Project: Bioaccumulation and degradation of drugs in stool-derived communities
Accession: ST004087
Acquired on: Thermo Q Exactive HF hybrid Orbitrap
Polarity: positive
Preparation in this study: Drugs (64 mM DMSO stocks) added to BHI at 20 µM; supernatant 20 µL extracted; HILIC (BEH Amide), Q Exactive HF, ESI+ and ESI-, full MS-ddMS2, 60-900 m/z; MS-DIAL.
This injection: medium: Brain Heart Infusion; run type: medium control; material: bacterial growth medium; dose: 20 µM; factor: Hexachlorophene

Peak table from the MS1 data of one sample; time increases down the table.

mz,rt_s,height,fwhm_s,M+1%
208.1082,124,3.4e5,2,-
498.3290,124,2.1e6,2,21
268.1293,124,2.1e6,2,16
131.1180,124,1.9e6,4,-
232.1182,124,1.5e6,3,-
213.1235,124,1.2e6,4,-
101.0713,124,6.6e5,5,-
324.1455,124,6.2e5,2,-
126.0664,124,4.8e5,2,-
435.2604,124,4.7e5,4,-
243.0800,124,4.5e5,3,-
60.0579,124,4.5e5,2,-
301.2487,124,4.3e5,2,-
240.1233,124,4.1e5,3,-
538.3606,124,3.3e5,6,-
194.0926,124,4.1e6,3,12
140.0707,124,2.6e6,3,8
174.1238,124,1.4e6,3,-
151.0867,124,1.1e6,3,-
415.2918,124,8.6e5,5,33
359.2079,124,7.2e5,2,-
154.1088,124,6.1e5,2,-
678.4194,124,5.2e5,3,39
684.3722,124,5.1e5,2,-
157.0973,124,4.9e5,3,-
429.2347,124,3.6e5,6,-
171.1129,125,3.4e6,2,7
113.0712,125,1.7e6,3,-
210.1127,125,1.7e6,3,-
172.0969,125,1.4e6,2,-
155.1180,125,1.4e6,2,-
282.1926,125,1.2e6,2,-
239.0850,125,1.2e6,3,-
238.1188,125,9.0e5,2,-
270.2177,125,8.8e5,2,-
532.3137,125,8.7e5,2,-
106.0866,125,8.1e5,2,-
172.1081,125,5.9e5,3,-
273.1445,125,5.2e5,3,-
708.4296,125,4.7e5,3,-
174.1126,125,4.3e5,6,-
150.0663,125,3.9e5,2,-
126.0915,125,3.4e5,2,-
314.0919,125,4.2e6,2,-
377.1458,125,2.6e6,2,16
273.1269,125,2.6e6,3,11
319.1656,125,1.4e6,3,-
414.2237,125,1.1e6,2,-
285.1555,125,6.1e5,2,-
288.1011,125,3.5e5,2,-
539.2538,125,3.4e5,2,-
388.2921,126,1.3e6,4,25
176.1282,126,1.1e6,2,-
252.1822,126,1.0e6,2,-
143.1180,126,8.4e5,3,-
337.2236,126,7.8e5,3,-
459.2637,126,4.8e5,5,-
304.2021,126,4.3e5,2,-
643.3828,126,4.1e5,2,-
280.1660,126,3.8e5,6,-
147.0765,126,6.7e5,2,-
218.1387,126,6.0e5,2,-
511.2511,126,4.2e5,2,-
102.0553,126,3.7e5,7,-
327.1414,126,3.4e5,3,-
132.1132,127,4.5e6,2,-
485.3451,127,3.2e6,3,28
564.3509,127,2.5e6,2,29
215.1391,127,1.3e6,3,-
213.0872,127,1.3e6,3,-
449.2742,127,1.0e6,3,-
159.1129,127,1.0e6,3,-
82.0532,127,7.8e5,2,-
154.0975,127,7.0e5,2,-
301.2230,127,6.9e5,2,-
231.1165,127,2.9e6,9,-
110.0715,127,2.8e6,2,-
503.2002,127,2.1e6,2,-
234.1121,127,1.9e6,2,-
256.2022,127,1.4e6,2,-
199.1442,127,1.1e6,5,-
673.3195,127,9.3e5,3,52
247.1290,127,6.6e5,5,-
207.1239,127,6.4e5,3,-
134.1178,127,6.2e5,3,-
465.2481,127,6.0e5,2,-
154.0744,127,4.7e5,3,-
407.2389,127,4.0e6,3,14
257.1008,127,2.1e6,2,-
562.3355,127,2.1e6,2,29
443.2503,127,1.8e6,2,-
576.3506,127,1.4e6,2,33
335.0439,127,1.2e6,2,-
271.1650,127,1.2e6,3,-
386.2762,127,1.0e6,5,-
150.0775,127,1.0e6,2,-
482.2973,127,8.5e5,2,-
69.7046,127,7.6e5,3,-
245.1288,127,7.2e5,2,-
314.1791,127,7.1e5,5,-
261.1448,127,6.9e5,7,-
293.2335,127,4.9e5,2,-
249.1603,127,4.4e5,5,-
400.2920,127,4.2e5,4,-
156.8353,127,3.9e5,3,-
162.1026,127,3.4e5,4,-
69.8162,127,3.3e5,3,-
238.1915,128,3.1e6,2,13
282.1925,128,1.3e6,2,-
287.1714,128,7.5e5,2,-
387.2605,128,6.2e5,3,-
394.2337,128,5.7e5,3,-
69.7058,128,5.2e5,4,-
305.1504,128,4.9e5,4,-
665.3049,128,4.4e5,3,-
217.1083,128,4.0e5,3,-
195.1606,128,4.6e6,2,-
169.0972,128,2.8e6,2,-
300.1555,128,2.5e6,3,-
344.1819,128,2.1e6,2,-
60.0643,128,2.1e6,10,-
207.1130,128,1.4e6,3,-
649.3320,128,1.2e6,3,40
544.3133,128,1.0e6,2,-
447.2604,128,9.7e5,5,-
694.4144,128,9.6e5,2,-
271.1893,128,9.2e5,3,-
431.2319,128,8.7e5,4,-
350.2069,128,7.3e5,3,-
233.1035,128,7.0e5,2,-
185.0921,128,6.7e5,3,-
361.1981,128,6.6e5,7,-
538.2747,128,5.8e5,2,-
226.1184,128,4.6e5,3,-
119.0898,128,4.0e5,25,-
98.5123,128,3.7e5,2,-
156.8387,128,3.3e5,3,-
304.1768,129,4.4e6,2,-
83.0496,129,3.6e6,2,-
324.1457,129,3.0e6,2,-
224.1758,129,2.8e6,2,-
297.1268,129,2.3e6,3,-
528.2489,129,1.8e6,2,-
790.4133,129,9.0e5,7,56
67.5473,129,8.5e5,2,-
137.0710,129,7.9e5,2,-
273.1447,129,6.8e5,4,-
275.1057,129,6.4e5,2,-
67.5485,129,5.9e5,2,-
497.3450,129,4.9e5,4,-
176.0819,129,4.8e5,2,-
282.1818,129,4.2e5,7,-
755.4512,129,3.7e5,2,-
183.1128,129,2.2e6,3,-
118.0977,129,7.8e5,2,-
98.0716,129,5.3e5,2,-
396.2242,129,5.1e5,2,-
304.1656,129,2.0e6,2,-
294.1673,129,1.7e6,2,-
202.1551,129,1.4e6,2,-
479.2867,129,8.8e5,3,-
346.1611,129,7.3e5,2,-
680.3977,129,7.3e5,3,49
193.0900,129,5.9e5,3,-
271.1402,129,4.8e5,4,-
293.1722,130,3.0e6,2,-
326.1711,130,1.2e6,7,-
76.0762,130,1.2e6,3,-
117.1025,130,1.0e6,3,-
550.3355,130,9.2e5,2,38
549.3397,130,9.2e5,2,-
513.2686,130,9.1e5,2,-
273.0747,130,9.1e5,2,-
217.1546,130,8.0e5,3,-
235.1900,130,7.9e5,5,-
673.4036,130,7.8e5,2,-
214.1072,130,6.6e5,4,-
157.1336,130,4.2e5,3,-
725.3984,130,3.7e6,2,50
524.3446,130,2.7e6,3,29
235.0568,130,1.6e6,2,-
235.0968,130,1.2e6,1,-
158.0965,130,9.0e5,2,-
374.2762,130,7.9e5,2,-
546.3272,130,4.5e5,2,-
758.4546,130,4.5e5,2,-
414.1875,130,4.0e5,4,-
170.0812,130,3.8e5,4,-
292.1181,130,3.4e5,3,-
386.1684,131,2.1e6,2,-
581.3655,131,1.5e6,3,40
229.1548,131,1.5e6,4,-
173.1285,131,1.5e6,3,-
126.0663,131,1.1e6,3,-
657.3972,131,1.1e6,3,54
413.2756,131,8.3e5,5,-
422.2399,131,7.3e5,3,-
196.1161,131,6.8e5,6,-
732.4653,131,5.9e5,3,-
393.2358,131,3.6e6,2,-
